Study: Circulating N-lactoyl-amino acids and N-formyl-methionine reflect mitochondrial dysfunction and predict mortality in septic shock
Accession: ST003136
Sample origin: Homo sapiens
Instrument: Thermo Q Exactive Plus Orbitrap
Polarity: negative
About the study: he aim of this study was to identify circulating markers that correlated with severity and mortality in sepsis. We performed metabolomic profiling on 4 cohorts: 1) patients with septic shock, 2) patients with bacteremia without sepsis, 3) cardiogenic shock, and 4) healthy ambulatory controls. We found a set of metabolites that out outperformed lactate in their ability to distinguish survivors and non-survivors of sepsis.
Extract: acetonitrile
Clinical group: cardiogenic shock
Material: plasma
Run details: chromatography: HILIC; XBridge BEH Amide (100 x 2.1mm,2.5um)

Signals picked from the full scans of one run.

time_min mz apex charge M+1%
3.93 130.957 1.1e5 - -
3.93 161.082 1.0e5 - -
3.93 388.162 8.6e4 - -
3.93 233.061 8.0e4 - -
3.93 225.063 7.8e4 - -
3.93 291.126 6.7e4 - -
3.93 233.103 5.8e4 - -
3.93 198.114 5.1e4 - -
3.95 129.019 8.0e5 1 7
3.95 325.081 6.3e5 1 11
3.95 83.050 2.0e5 - -
3.95 143.035 1.9e5 - -
3.95 184.062 1.5e5 - -
3.95 357.123 1.4e5 - -
3.95 216.124 1.4e5 - -
3.95 259.101 1.1e5 - -
3.95 170.833 9.2e4 - -
3.95 287.187 8.9e4 - -
3.95 225.098 8.0e4 - -
3.95 223.098 7.6e4 - -
3.95 195.087 6.1e4 - -
3.95 315.181 4.8e4 - -
3.97 269.051 5.2e5 - -
3.97 160.062 4.6e5 - -
3.97 191.073 2.2e5 - -
3.97 566.334 2.1e5 - -
3.97 172.098 2.1e5 - -
3.97 268.054 1.4e5 - -
3.97 273.092 1.2e5 - -
3.97 181.124 1.1e5 - -
3.97 236.057 1.0e5 - -
3.97 271.155 9.6e4 - -
3.97 321.146 8.4e4 - -
3.97 311.098 6.5e4 - -
3.97 176.035 5.3e4 - -
3.99 230.997 6.3e5 - -
3.99 561.036 1.9e5 - -
3.99 330.138 1.6e5 - -
3.99 339.147 1.6e5 - -
3.99 166.080 1.5e5 - -
3.99 563.032 1.2e5 - -
3.99 215.068 1.2e5 - -
3.99 228.028 1.0e5 - -
3.99 134.865 4.8e4 - -
3.99 90.010 4.8e4 - -
4.01 187.073 5.4e5 - -
4.01 91.030 2.0e5 - -
4.01 269.140 9.5e4 - -
4.01 256.060 5.8e4 - -
4.01 135.971 5.3e4 - -
4.01 74.962 4.3e4 - -
4.03 124.002 2.2e5 - -
4.03 209.013 1.4e5 - -
4.03 174.023 1.3e5 - -
4.03 353.126 9.8e4 - -
4.03 307.043 9.5e4 - -
4.03 282.990 9.1e4 - -
4.03 127.001 8.4e4 - -
4.03 106.041 5.7e4 - -
4.03 185.022 4.9e4 - -
4.03 122.033 4.5e4 - -
4.05 311.027 5.8e5 - -
4.05 227.104 4.2e5 - -
4.05 539.250 3.4e5 1 37
4.05 214.966 3.4e5 - -
4.05 116.051 2.5e5 - -
4.05 156.007 2.1e5 - -
4.05 175.098 1.9e5 - -
4.05 260.953 1.9e5 - -
4.05 112.017 1.9e5 - -
4.05 357.044 1.8e5 - -
4.05 243.018 1.7e5 - -
4.05 271.626 1.7e5 - -
4.05 378.956 1.1e5 - -
4.05 585.014 5.3e4 - -
4.07 165.019 5.4e5 - -
4.07 327.652 4.7e5 - -
4.07 261.041 4.2e5 - -
4.07 263.094 4.0e5 - -
4.07 239.988 3.7e5 - -
4.07 443.156 2.4e5 - -
4.07 231.068 2.1e5 - -
4.07 239.060 1.9e5 - -
4.07 263.038 1.6e5 - -
4.07 541.266 1.4e5 - -
4.07 487.113 1.2e5 - -
4.07 234.079 1.2e5 - -
4.07 283.119 7.9e4 - -
4.09 276.077 6.3e5 - -
4.09 233.067 3.9e5 - -
4.09 147.030 3.4e5 - -
4.09 451.137 3.4e5 1 24
4.09 319.000 2.3e5 - -
4.09 352.065 2.2e5 - -
4.09 407.147 1.8e5 - -
4.09 335.073 1.4e5 - -
4.09 259.013 1.4e5 - -
4.09 320.997 1.2e5 - -
4.11 253.093 6.7e5 - -
4.11 171.028 5.9e5 - -
